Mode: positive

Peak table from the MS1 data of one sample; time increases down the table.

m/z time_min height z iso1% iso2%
527.413 14.68 4.2e1 - - -
616.440 14.68 4.0e1 - - -
562.514 14.69 5.8e1 - - -
594.570 14.69 5.0e1 - - -
491.431 14.69 3.9e1 - - -
469.436 14.69 3.8e1 - - -
256.260 14.70 8.7e1 - - -
556.426 14.70 6.1e1 - - -
493.436 14.70 5.7e1 - - -
495.454 14.70 4.8e1 - - -
439.382 14.70 4.7e1 - - -
144.986 14.70 4.4e1 - - -
380.324 14.70 4.2e1 - - -
602.535 14.70 3.5e1 - - -
480.442 14.71 1.3e2 - - -
637.282 14.71 9.6e1 - - -
440.347 14.71 7.6e1 - - -
440.415 14.71 6.9e1 - - -
502.421 14.71 5.2e1 - - -
474.390 14.71 3.5e1 - - -
482.419 14.71 1.3e2 - - -
510.479 14.71 6.5e1 - - -
532.465 14.71 5.6e1 - - -
592.549 14.71 5.3e1 - - -
590.532 14.71 4.5e1 - - -
469.444 14.71 4.4e1 - - -
468.433 14.72 1.1e2 - - -
442.426 14.72 5.7e1 - - -
608.588 14.72 4.3e1 - - -
497.468 14.72 4.1e1 - - -
486.391 14.72 3.9e1 - - -
464.407 14.73 9.8e1 - - -
465.402 14.73 6.1e1 - - -
401.280 14.73 4.6e1 - - -
544.459 14.73 4.3e1 - - -
509.472 14.73 3.9e1 - - -
498.479 14.73 3.5e1 - - -
534.483 14.74 6.4e1 - - -
530.453 14.74 6.3e1 - - -
450.398 14.74 6.1e1 - - -
481.438 14.74 6.0e1 - - -
488.404 14.74 5.6e1 - - -
479.431 14.74 5.6e1 - - -
536.494 14.74 5.5e1 - - -
590.546 14.74 5.2e1 - - -
478.421 14.75 1.1e2 - - -
614.475 14.75 9.5e1 - - -
507.453 14.75 5.8e1 - - -
604.558 14.75 5.3e1 - - -
445.313 14.75 4.0e1 - - -
487.362 14.75 3.9e1 - - -
660.610 14.75 3.6e1 - - -
602.543 14.75 3.5e1 - - -
436.381 14.76 4.2e1 - - -
485.378 14.76 4.2e1 - - -
520.468 14.76 8.2e1 - - -
467.421 14.76 5.8e1 - - -
571.442 14.76 4.3e1 - - -
394.339 14.76 4.2e1 - - -
245.876 14.76 3.7e1 - - -
101.070 14.77 9.3e1 - - -
424.366 14.77 7.4e1 - - -
550.509 14.77 7.1e1 - - -
366.312 14.77 6.0e1 - - -
530.445 14.77 5.2e1 - - -
524.485 14.78 5.8e1 - - -
584.465 14.78 5.5e1 - - -
396.324 14.78 5.2e1 - - -
470.455 14.78 5.1e1 - - -
335.275 14.78 4.8e1 - - -
560.505 14.78 4.1e1 - - -
443.326 14.78 3.8e1 - - -
658.497 14.79 8.3e1 - - -
477.410 14.79 4.3e1 - - -
628.474 14.79 3.6e1 - - -
554.428 14.79 3.6e1 - - -
646.600 14.79 3.5e1 - - -
580.559 14.80 5.1e1 - - -
422.357 14.80 4.8e1 - - -
620.584 14.80 4.4e1 - - -
547.492 14.80 3.4e1 - - -
549.499 14.80 3.4e1 - - -
576.526 14.81 6.5e1 - - -
578.539 14.81 6.3e1 - - -
527.429 14.81 4.8e1 - - -
500.408 14.81 4.3e1 - - -
565.519 14.81 3.9e1 - - -
582.574 14.81 3.7e1 - - -
508.474 14.82 8.9e1 - - -
512.406 14.82 7.1e1 - - -
510.488 14.82 6.8e1 - - -
486.395 14.82 3.6e1 - - -
566.536 14.82 6.6e1 - - -
574.512 14.82 4.5e1 - - -
648.618 14.82 3.8e1 - - -
141.984 14.83 8.4e1 - - -
485.373 14.83 5.4e1 - - -
620.600 14.83 3.8e1 - - -
411.348 14.83 3.7e1 - - -
483.460 14.84 5.0e1 - - -
